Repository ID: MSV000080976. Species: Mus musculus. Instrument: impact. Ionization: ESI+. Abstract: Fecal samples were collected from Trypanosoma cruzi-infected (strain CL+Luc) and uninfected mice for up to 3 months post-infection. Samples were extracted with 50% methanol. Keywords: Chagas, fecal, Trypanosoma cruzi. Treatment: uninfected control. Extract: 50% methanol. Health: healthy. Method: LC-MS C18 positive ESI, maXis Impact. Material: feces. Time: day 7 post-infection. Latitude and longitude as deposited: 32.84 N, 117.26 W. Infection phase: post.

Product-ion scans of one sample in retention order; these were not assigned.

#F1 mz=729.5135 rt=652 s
99.086 362
115.080 374
117.096 999
157.125 503
175.137 588
186.129 323
233.179 417
347.205 279
380.251 311
388.245 371
389.253 527
405.248 470
409.271 430
417.267 360
438.290 351
446.288 577
447.293 677
463.289 374
467.313 409
475.309 523
475.812 320
496.331 341
504.329 485
505.334 590
521.332 321
533.350 500
562.367 339
563.378 475
579.374 380
621.421 522
637.416 410
679.459 600
695.459 522
726.161 539
726.492 598
726.829 350

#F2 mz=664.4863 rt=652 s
117.096 493
157.108 197
175.137 422
186.128 276
233.179 242
313.202 253
331.213 217
351.229 264
371.243 270
380.249 476
380.750 201
389.253 667
409.270 601
409.771 275
429.286 165
438.291 671
438.793 331
447.295 999
448.297 200
467.311 615
467.813 311
496.332 581
496.834 247
505.336 839
506.341 209
525.354 330
525.854 212
554.374 244
563.379 773
564.382 217
583.396 170
621.420 819
622.423 274
662.788 165

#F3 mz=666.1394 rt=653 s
117.096 553
157.109 196
157.126 196
175.137 418
186.128 243
233.178 272
313.202 270
331.213 268
351.229 258
371.243 235
380.249 420
380.750 197
389.253 774
409.270 606
409.772 262
438.290 717
438.793 352
447.295 999
448.299 296
467.311 599
467.813 329
496.332 507
496.833 286
505.336 939
506.340 218
525.353 387
525.857 190
554.372 242
563.377 827
564.381 230
583.393 182
621.419 878
622.421 307

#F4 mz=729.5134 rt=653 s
99.086 546
115.080 450
117.096 999
157.127 519
175.137 837
186.128 490
233.178 588
347.206 387
380.248 474
388.246 454
389.253 715
405.250 459
409.270 487
417.268 465
438.291 556
446.288 716
447.294 835
463.292 493
467.309 433
475.307 615
496.332 425
504.329 588
505.336 802
521.331 344
533.348 556
562.373 403
563.379 746
579.370 390
621.421 658
637.412 468
665.443 350
679.461 737
695.455 642
726.159 481
726.491 538
726.831 379

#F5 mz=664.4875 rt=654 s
117.096 529
157.108 207
157.126 203
175.137 375
186.128 289
233.179 250
313.202 333
331.212 243
351.228 299
371.243 302
380.248 540
380.751 181
389.253 731
390.257 185
409.269 761
409.772 303
429.286 223
438.290 760
438.792 359
447.295 999
448.297 261
467.312 775
467.813 353
496.332 607
496.835 299
505.336 909
506.339 232
525.355 428
525.855 216
554.375 261
554.876 173
563.377 850
564.380 240
583.394 184
621.419 850
622.423 301

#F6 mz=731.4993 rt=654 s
99.085 36
117.096 57
157.127 46
175.137 46
186.128 32
359.226 34
380.249 38
388.247 41
389.252 50
405.248 45
409.270 44
417.266 56
438.290 58
446.287 69
446.788 31
447.294 74
463.288 39
467.313 57
475.308 54
475.808 36
496.331 40
504.331 63
504.831 28
505.335 64
521.330 30
525.351 36
533.350 50
533.853 28
562.373 31
563.377 53
591.393 33
621.418 59
637.414 35
679.462 63
695.454 44
731.501 999

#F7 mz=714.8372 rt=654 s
99.085 424
115.080 451
117.096 999
157.126 517
175.136 820
233.178 571
361.221 428
389.253 742
395.252 561
409.270 546
419.263 709
424.274 590
438.290 673
447.294 761
453.295 809
467.310 670
477.303 560
482.318 686
482.817 428
505.335 656
511.336 584
535.345 539
540.357 478
563.375 754
593.388 560
621.419 643
651.428 547
667.459 564
667.791 515
668.126 396
679.459 799
709.469 714
711.481 760
711.816 959
712.153 535
712.487 409

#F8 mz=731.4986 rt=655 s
99.085 34
115.080 30
117.096 70
175.137 42
186.127 31
347.208 31
359.225 30
380.248 38
388.245 41
389.253 59
405.247 46
409.268 54
417.268 53
417.767 30
438.292 57
446.288 66
446.790 32
447.294 70
463.287 38
467.310 50
475.308 73
475.810 36
496.333 40
504.327 57
504.832 35
505.335 71
533.349 51
533.852 30
562.372 47
563.378 54
579.372 33
621.420 55
637.413 37
679.462 60
695.454 43
731.500 999

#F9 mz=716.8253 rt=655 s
99.085 44
117.096 59
157.127 39
175.137 54
233.178 37
361.222 48
366.234 40
380.246 45
389.254 55
395.253 68
409.267 53
419.262 60
424.274 66
424.773 41
438.290 79
447.294 66
453.295 70
453.797 51
467.311 51
477.305 49
482.314 73
496.333 49
505.335 60
511.336 61
525.353 35
540.357 56
563.374 57
569.380 35
593.387 39
621.418 47
651.427 46
679.462 71
709.472 54
714.234 36
714.488 40
716.824 999

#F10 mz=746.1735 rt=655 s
99.086 42
117.096 77
157.126 37
175.136 46
186.127 35
233.177 38
313.201 35
380.249 34
381.239 42
389.252 59
391.231 50
409.267 61
410.258 43
438.286 58
439.280 69
439.782 48
447.293 78
449.272 40
467.308 56
468.300 60
496.330 51
497.322 67
497.822 48
505.335 66
525.347 37
526.343 64
555.361 63
563.375 47
584.385 42
613.406 34
621.416 72
679.459 59
681.444 49
737.502 73
739.485 42
746.175 999

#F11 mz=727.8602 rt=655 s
99.085 439
115.079 356
117.096 999
157.126 501
175.137 690
233.178 460
347.206 418
380.248 487
388.246 610
389.252 645
405.247 517
409.270 596
417.266 598
438.288 674
446.286 875
447.294 959
463.290 375
467.310 575
475.308 669
475.808 415
496.332 475
504.329 652
505.335 894
521.330 391
533.349 622
562.373 567
563.378 762
579.371 382
621.418 763
637.414 470
679.461 798
695.455 563
725.241 357
725.490 826
725.818 494
726.156 481

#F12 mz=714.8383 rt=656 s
99.085 400
117.096 999
157.127 476
175.137 781
233.178 357
361.221 485
366.232 367
380.249 399
389.253 653
395.253 477
409.268 503
419.264 660
424.277 615
424.777 361
438.290 615
447.294 889
453.297 698
467.310 558
477.304 638
482.316 663
496.333 396
505.336 705
511.337 505
525.353 347
535.347 551
540.357 474
563.375 634
593.388 523
621.419 731
651.430 665
667.456 428
667.792 446
679.460 780
709.473 735
711.480 391
711.817 476

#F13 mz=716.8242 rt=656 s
99.086 31
117.095 57
157.126 35
175.137 40
361.221 31
366.233 34
380.248 40
389.252 55
395.253 51
409.271 59
419.266 52
424.274 68
438.290 60
447.293 75
453.295 69
453.797 37
467.313 68
477.305 41
482.317 74
482.820 32
496.332 48
505.336 67
511.340 57
511.839 39
525.354 41
535.345 34
540.358 44
563.377 47
593.389 36
621.418 57
651.432 54
679.461 64
709.470 54
714.231 35
714.484 37
716.824 999

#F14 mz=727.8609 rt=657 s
99.085 410
117.095 950
157.126 496
175.137 765
233.179 573
313.201 397
380.247 469
388.247 663
389.253 704
405.248 581
409.268 767
417.266 790
438.291 697
446.288 882
447.294 999
463.290 516
467.311 589
467.813 418
475.309 828
496.333 561
504.328 821
505.335 670
521.329 421
525.352 467
533.349 730
562.372 549
563.377 825
579.372 518
621.417 803
637.412 653
679.461 842
695.456 710
701.814 491
725.489 831
725.824 736
726.156 614

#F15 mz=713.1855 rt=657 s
117.096 999
157.127 434
175.137 794
186.128 426
233.179 472
361.222 432
380.249 508
389.254 714
395.254 624
409.268 624
419.262 792
424.275 873
438.292 780
447.295 841
453.297 931
453.796 437
467.311 685
477.304 643
482.316 745
496.332 540
505.336 801
511.337 708
525.353 403
535.345 482
540.357 536
563.377 740
569.378 494
593.389 470
621.417 824
651.430 756
667.792 423
679.461 908
680.467 403
709.469 823
710.477 402
711.483 529

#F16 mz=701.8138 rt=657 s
117.095 60
157.127 32
175.137 44
186.129 30
233.179 32
375.236 33
380.251 45
389.253 43
402.262 39
409.270 60
431.282 55
431.784 28
433.279 40
438.291 53
447.295 60
460.304 62
460.808 31
467.312 35
489.323 49
491.320 38
496.333 33
505.337 51
518.343 48
525.351 27
547.363 27
547.870 27
549.362 39
563.377 48
607.404 35
621.419 57
665.442 44
679.463 57
682.132 107
682.466 106
682.804 66
701.815 999

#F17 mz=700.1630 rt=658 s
117.096 359
157.126 186
175.138 309
186.129 166
233.179 189
373.242 157
375.238 193
380.251 196
389.251 263
402.261 299
409.269 299
431.282 351
433.279 210
438.292 240
447.294 312
460.305 298
460.804 186
467.311 219
489.325 223
489.827 167
491.318 191
505.337 365
525.353 157
549.361 208
563.377 218
607.402 210
621.418 289
665.442 243
679.458 306
682.134 294
682.463 287
682.804 188
696.807 686
697.142 999
697.479 681
697.809 322

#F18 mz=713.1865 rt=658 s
99.085 361
117.096 999
157.127 569
175.137 781
233.179 387
313.202 356
361.220 428
366.232 365
380.249 589
389.254 751
395.254 586
409.270 738
419.263 686
424.275 718
424.776 423
438.289 816
447.295 826
453.296 770
453.799 469
467.312 578
477.304 616
482.317 757
482.817 414
496.334 519
505.337 717
511.339 639
525.353 421
535.347 515
540.358 560
563.378 680
569.379 433
593.389 507
621.421 691
651.427 701
679.462 875
709.473 773

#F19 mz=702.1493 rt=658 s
99.086 46
115.081 39
117.096 87
157.127 38
175.137 54
373.239 53
375.237 51
380.250 58
389.254 68
402.262 72
409.271 64
431.283 84
433.279 86
438.290 70
447.294 89
460.304 88
467.314 70
489.323 61
489.825 50
491.320 73
496.332 75
505.338 77
518.345 59
525.351 40
547.365 46
563.377 63
607.405 47
621.418 65
665.446 67
679.460 77
682.132 78
682.465 95
702.149 999

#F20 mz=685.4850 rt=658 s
99.086 19
117.096 31
157.126 18
175.136 26
233.179 20
351.227 17
380.248 31
389.254 44
409.267 37
438.291 43
438.791 20
447.295 56
467.310 37
496.334 27
505.337 45
525.353 21
525.854 17
554.373 19
563.379 44
621.420 43
622.422 18
667.459 150
667.793 123
668.128 55
679.461 49
680.462 20
681.953 47
682.134 663
682.202 80
682.466 999
682.705 51
682.802 608
682.954 27
683.137 319
683.473 126
683.803 42

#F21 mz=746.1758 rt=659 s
99.086 86
115.081 42
117.096 113
157.124 63
175.137 116
186.127 61
233.179 44
313.204 48
380.248 59
381.239 51
389.252 108
391.231 49
409.269 85
410.263 76
438.289 79
439.282 80
446.290 53
447.297 90
449.277 50
467.310 83
467.811 44
468.304 95
496.334 61
497.326 67
497.824 52
505.335 64
525.353 49
526.344 75
555.368 64
563.375 68
621.422 79
679.464 79
737.499 84
738.504 56
739.486 59
746.176 999

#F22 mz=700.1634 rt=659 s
99.086 406
115.080 329
117.096 999
175.137 692
233.178 390
371.242 312
375.238 408
380.248 484
389.254 602
402.262 540
409.268 664
409.774 323
431.283 681
433.279 626
438.292 810
447.296 965
460.303 608
460.804 350
467.310 551
489.324 646
491.320 687
496.332 479
505.336 630
525.351 388
547.364 338
549.364 506
563.378 733
607.403 651
621.419 594
665.446 644
679.461 699
682.133 335
682.462 341
696.812 502
697.142 927
697.478 650

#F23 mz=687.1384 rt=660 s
117.096 76
157.128 29
175.137 58
186.129 40
233.178 35
313.201 36
351.229 37
371.240 37
380.249 69
380.752 34
389.255 88
409.269 98
409.771 41
438.291 90
438.791 52
447.293 107
448.300 35
467.312 82
467.812 53
496.331 63
496.833 36
505.336 93
525.351 49
525.857 30
554.373 48
563.375 67
564.383 36
621.420 92
622.418 32
667.458 292
667.792 295
668.127 167
668.458 63
679.460 98
680.467 33
687.140 999

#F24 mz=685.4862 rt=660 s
117.095 83
157.126 31
175.137 65
186.129 47
233.177 32
313.201 33
371.244 39
380.248 56
389.253 76
409.270 91
409.773 39
438.290 75
438.792 37
447.295 102
467.312 72
467.813 45
496.334 67
496.835 32
505.337 102
525.353 45
563.377 85
621.419 91
622.425 30
667.458 148
667.791 154
668.127 77
679.461 107
680.460 37
681.955 59
682.132 607
682.203 96
682.466 999
682.707 58
682.802 538
683.135 295
683.471 114

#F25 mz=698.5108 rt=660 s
117.096 999
157.128 438
175.137 704
233.179 414
313.200 336
373.241 525
375.239 529
380.248 498
389.253 522
402.262 791
409.269 733
431.282 849
433.280 757
438.291 841
438.791 352
447.294 852
460.303 814
467.312 742
489.323 724
491.320 640
496.332 646
505.337 774
518.344 632
525.351 400
547.364 378
549.363 457
563.375 641
607.402 528
621.418 685
665.444 757
679.460 793
696.715 350
696.807 642

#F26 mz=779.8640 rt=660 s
87.050 23
99.085 36
115.081 24
117.096 56
133.090 28
157.126 36
175.137 40
233.178 23
389.253 26
403.251 33
409.269 27
432.274 29
435.258 23
438.291 29
447.295 40
453.296 23
461.293 33
461.797 25
467.313 31
490.314 38
496.330 29
504.330 23
505.335 30
519.335 38
548.360 30
549.358 22
563.380 33
577.380 28
606.397 26
621.420 40
667.428 23
679.462 34
725.469 23
737.500 35
767.514 22
779.863 999

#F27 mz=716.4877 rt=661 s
99.085 27
117.096 44
157.126 22
175.137 28
233.178 20
361.221 24
380.247 22
389.252 31
395.253 32
409.270 35
419.261 37
424.274 41
424.773 19
431.282 20
438.290 40
447.293 46
453.294 36
453.796 24
467.311 32
477.304 32
482.316 41
482.817 22
496.332 28
505.336 34
511.336 40
535.347 23
540.359 33
563.377 36
569.378 19
593.387 30
621.419 32
651.429 33
679.461 43
709.468 40
714.482 24
716.489 999

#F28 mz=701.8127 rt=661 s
117.095 53
175.137 32
233.178 21
373.240 28
375.236 30
380.248 32
389.252 44
402.261 46
402.764 22
409.270 40
431.282 42
431.783 28
433.279 48
438.290 50
438.789 26
447.293 51
460.301 49
460.803 22
467.309 47
467.811 25
489.322 48
489.825 23
491.319 37
496.331 36
505.335 43
518.344 34
525.354 22
547.363 28
549.361 29
563.377 39
607.403 34
621.419 41
665.445 40
679.460 52
701.814 999

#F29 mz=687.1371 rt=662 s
99.085 26
117.095 54
175.136 49
186.128 40
233.177 36
313.201 33
331.211 30
351.227 41
371.244 36
380.248 61
389.253 82
409.269 96
409.770 37
438.290 90
438.791 49
447.295 105
448.298 28
467.310 88
467.814 44
496.330 71
496.832 31
505.335 96
506.339 26
525.352 53
525.853 34
554.372 34
554.873 25
563.377 76
621.417 73
622.421 33
667.456 103
667.791 104
668.126 60
679.461 90
680.463 40
687.138 999

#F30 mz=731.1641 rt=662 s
99.086 30
115.080 33
117.096 58
157.126 34
175.136 57
186.128 37
233.178 34
313.201 24
347.204 30
351.229 26
380.249 40
388.247 38
389.255 56
405.247 40
409.269 55
417.264 44
417.769 30
438.288 50
446.288 41
446.791 25
447.293 79
463.288 28
467.310 45
467.812 25
475.306 39
496.331 44
504.329 43
505.332 67
533.348 30
562.370 32
563.377 54
621.421 54
679.460 62
695.454 35
729.487 36
731.165 999

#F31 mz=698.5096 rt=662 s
117.095 828
157.126 369
175.136 683
186.128 366
233.178 398
373.240 557
375.237 656
380.248 549
389.250 843
402.261 830
409.268 745
431.281 850
431.783 370
433.278 748
438.290 782
447.292 937
460.304 999
460.804 404
467.311 704
489.324 775
489.824 379
491.320 811
496.331 534
505.334 876
518.344 521
525.353 399
547.364 436
549.360 642
563.375 760
607.403 598
621.421 757
665.442 787
679.461 921
696.461 391
696.712 496
696.807 377

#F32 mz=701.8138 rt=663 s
117.096 47
175.137 32
186.128 21
373.240 26
375.237 31
380.249 31
389.253 39
402.261 45
402.762 22
409.270 41
431.282 52
433.278 41
438.289 48
438.791 21
447.293 54
460.302 49
460.803 30
467.312 43
467.813 22
489.323 41
489.825 21
491.320 38
496.331 38
505.334 45
518.345 36
518.847 24
525.353 23
547.366 24
549.360 33
554.374 20
563.377 35
607.403 34
621.418 46
665.446 43
679.460 45
701.814 999

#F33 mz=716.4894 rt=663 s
99.086 25
117.095 47
175.137 34
186.128 23
361.223 26
366.233 28
380.249 27
389.252 34
395.253 36
402.262 23
409.269 29
419.262 29
424.274 42
431.283 24
438.288 40
447.295 50
453.295 49
460.303 23
467.311 30
477.305 25
482.315 45
482.819 23
496.331 33
505.333 38
511.337 35
535.344 23
540.361 30
563.378 36
621.419 32
651.431 27
665.444 24
679.458 37
709.471 36
714.232 25
714.483 28
716.489 999

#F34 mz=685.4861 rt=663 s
115.081 180
117.096 478
157.108 207
175.137 388
186.129 244
233.179 286
313.201 188
351.225 190
371.244 190
380.248 410
389.253 615
409.270 519
409.771 250
438.291 550
438.792 318
447.294 724
467.310 525
467.812 275
496.330 415
496.833 246
505.336 635
506.339 211
525.354 315
525.854 201
554.374 243
563.376 643
621.418 561
622.420 214
667.456 221
679.461 753
680.465 258
682.133 583
682.202 192
682.464 999
682.802 508
683.137 290

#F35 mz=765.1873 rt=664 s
99.085 34
117.095 48
157.127 31
175.136 41
186.129 28
233.178 22
380.248 26
381.239 24
388.245 23
389.251 32
391.235 28
409.269 32
410.260 37
417.266 27
438.290 29
438.793 24
439.281 40
447.294 38
467.310 31
468.299 38
496.333 31
497.324 42
497.824 22
505.336 40
526.345 37
526.843 23
555.363 34
563.377 33
584.383 27
621.419 39
679.458 42
681.441 28
716.489 23
737.503 39
739.482 35
765.188 999

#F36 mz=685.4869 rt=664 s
115.081 238
117.096 550
157.108 253
157.127 270
175.137 433
186.128 250
233.178 298
313.201 268
331.212 263
351.228 244
371.244 285
380.249 516
389.254 785
409.270 628
409.773 289
438.292 682
438.792 349
447.295 965
448.297 251
467.312 635
467.815 329
496.331 602
496.834 291
505.336 818
506.341 261
525.354 445
554.374 271
563.379 703
564.381 236
621.420 871
622.422 303
679.461 999
680.464 338
682.134 426
682.464 741
682.801 331

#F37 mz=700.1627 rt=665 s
99.086 394
115.081 402
117.096 987
157.127 394
175.137 775
186.128 435
233.178 402
373.241 460
375.236 500
380.249 536
389.253 760
402.262 650
409.272 749
431.281 920
431.784 381
433.279 887
438.290 714
447.295 999
460.304 793
460.805 403
467.311 578
489.324 665
491.321 693
496.332 647
505.337 813
518.344 577
547.364 437
549.364 755
563.378 814
607.404 694
621.419 855
665.444 811
679.462 848
696.714 539
696.964 537

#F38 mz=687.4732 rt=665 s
117.096 68
157.108 34
157.127 32
175.137 51
186.128 42
233.177 31
313.202 44
331.212 33
351.228 49
371.243 40
380.249 81
389.253 102
409.269 120
409.771 52
438.290 126
438.792 59
447.294 132
448.298 33
467.310 113
467.812 56
496.331 88
496.833 52
505.337 103
525.351 69
525.854 45
554.374 54
563.377 99
621.418 105
622.422 37
667.458 34
667.791 33
679.461 123
680.465 50
685.708 36
685.956 33
687.473 999

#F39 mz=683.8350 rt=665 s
117.096 520
157.126 208
175.137 434
186.127 289
233.179 259
313.201 250
331.211 257
351.229 261
371.244 294
380.250 544
389.254 694
409.269 792
409.771 318
438.290 946
438.793 395
447.295 999
448.298 253
467.311 821
467.813 338
496.333 767
496.835 340
505.335 868
506.340 195
525.353 462
525.855 299
554.375 374
563.378 759
564.382 230
583.396 237
621.419 803
622.421 227
679.461 997
680.466 327
681.464 194
682.131 410
682.200 194

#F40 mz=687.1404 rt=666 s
117.096 51
157.109 22
175.138 36
186.128 25
233.179 21
313.202 30
331.213 23
351.228 26
371.245 22
380.250 51
380.751 23
389.254 72
409.270 69
409.772 34
438.292 75
438.793 33
447.295 97
448.299 20
467.312 77
467.814 38
496.334 66
496.834 36
505.337 77
506.341 23
525.353 45
525.856 26
554.374 32
563.379 66
564.382 23
583.395 21
621.420 69
622.425 24
679.461 89
680.467 34
685.457 19
687.141 999
